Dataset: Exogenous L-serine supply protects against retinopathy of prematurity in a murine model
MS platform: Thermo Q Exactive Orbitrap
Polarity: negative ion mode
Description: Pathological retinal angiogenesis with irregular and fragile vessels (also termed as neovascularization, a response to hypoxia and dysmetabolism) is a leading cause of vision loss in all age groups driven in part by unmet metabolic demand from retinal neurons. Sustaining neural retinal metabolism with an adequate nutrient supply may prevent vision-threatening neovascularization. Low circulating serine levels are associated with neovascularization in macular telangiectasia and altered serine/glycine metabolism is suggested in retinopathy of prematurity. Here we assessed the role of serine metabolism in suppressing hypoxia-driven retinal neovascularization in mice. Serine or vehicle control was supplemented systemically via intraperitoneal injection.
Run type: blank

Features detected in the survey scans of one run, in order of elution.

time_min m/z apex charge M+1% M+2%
4.74 251.9939 1.1e4 - - -
4.74 187.2190 1.0e4 - - -
4.76 149.0341 1.7e4 - - -
4.76 203.0753 1.4e4 - - -
4.76 327.1896 1.2e4 - - -
4.76 103.0387 1.2e4 - - -
4.79 94.9963 2.0e4 - - -
4.81 134.0455 2.7e4 - - -
4.81 259.0937 1.7e4 - - -
4.81 128.9400 1.3e4 - - -
4.83 94.9628 2.0e4 - - -
4.83 69.9186 1.2e4 - - -
4.83 83.0375 1.1e4 - - -
4.83 231.0873 8.9e3 - - -
4.85 258.0985 1.2e4 - - -
4.85 254.2194 1.2e4 - - -
4.85 294.1097 1.1e4 - - -
4.87 513.1635 1.9e4 - - -
4.87 233.9230 1.5e4 - - -
4.87 221.0294 1.3e4 - - -
4.87 126.0545 1.1e4 - - -
4.87 323.1674 1.0e4 - - -
4.87 313.9299 9.9e3 - - -
4.87 115.9383 8.2e3 - - -
4.87 171.1011 7.0e3 - - -
4.90 151.0055 1.0e4 - - -
4.92 256.9599 1.3e4 - - -
4.92 184.0695 9.7e3 - - -
4.92 108.0270 8.7e3 - - -
4.94 136.9899 1.3e4 - - -
4.94 103.0289 1.2e4 - - -
4.94 125.0535 1.0e4 - - -
4.94 313.1739 9.7e3 - - -
4.94 204.9119 8.5e3 - - -
4.94 161.0534 7.8e3 - - -
4.96 73.0282 1.4e4 - - -
4.96 265.1195 1.1e4 - - -
4.98 134.0457 2.8e4 - - -
4.98 202.1083 1.9e4 - - -
4.98 123.0379 1.8e4 - - -
4.98 281.1143 1.5e4 - - -
4.98 574.9840 1.3e4 - - -
4.98 211.0803 1.3e4 - - -
4.98 209.0567 1.2e4 - - -
4.98 263.1038 1.2e4 - - -
4.98 254.0783 1.1e4 - - -
4.98 143.0810 1.1e4 - - -
4.98 132.0301 1.1e4 - - -
4.98 109.0599 1.0e4 - - -
4.98 293.1257 1.0e4 - - -
4.98 195.9043 9.9e3 - - -
4.98 188.0643 9.6e3 - - -
4.98 146.0474 8.4e3 - - -
4.98 145.0141 7.8e3 - - -
4.98 185.0646 6.9e3 - - -
5.00 165.9775 1.2e4 - - -
5.00 97.0506 1.1e4 - - -
5.00 209.0817 7.5e3 - - -
5.03 245.1143 1.2e4 - - -
5.03 236.0928 1.2e4 - - -
5.03 204.0512 1.1e4 - - -
5.03 235.0723 1.0e4 - - -
5.05 94.9623 2.4e4 - - -
5.05 132.0308 1.2e4 - - -
5.05 120.0315 1.1e4 - - -
5.05 166.0970 1.0e4 - - -
5.07 97.0031 1.4e4 - - -
5.09 221.1030 9.8e3 - - -
5.11 227.0925 1.2e4 - - -
5.11 112.9842 1.0e4 - - -
5.11 115.9382 1.0e4 - - -
5.11 242.0783 7.8e3 - - -
5.14 228.0989 1.5e4 - - -
5.14 117.9272 1.3e4 - - -
5.14 129.0906 1.1e4 - - -
5.14 327.1895 8.0e3 - - -
5.16 277.1435 1.2e4 - - -
5.16 258.1097 1.1e4 - - -
5.16 256.1192 9.6e3 - - -
5.16 178.0971 8.9e3 - - -
5.18 134.9716 1.6e4 - - -
5.18 208.9332 8.9e3 - - -
5.20 94.9958 2.4e4 - - -
5.20 217.8345 1.9e4 - - -
5.20 198.8636 1.1e4 - - -
5.20 90.9701 1.1e4 - - -
5.20 148.0865 1.0e4 - - -
5.20 157.0855 9.9e3 - - -
5.20 280.1303 9.8e3 - - -
5.22 203.0672 1.4e4 - - -
5.22 126.0658 1.2e4 - - -
5.22 217.1080 1.1e4 - - -
5.22 128.0338 1.1e4 - - -
5.22 83.0374 1.0e4 - - -
5.22 187.1074 9.9e3 - - -
5.22 684.3062 8.7e3 - - -
5.22 184.0694 7.3e3 - - -
5.25 178.9822 1.6e4 - - -
5.25 183.0101 1.2e4 - - -
5.25 88.4898 1.1e4 - - -
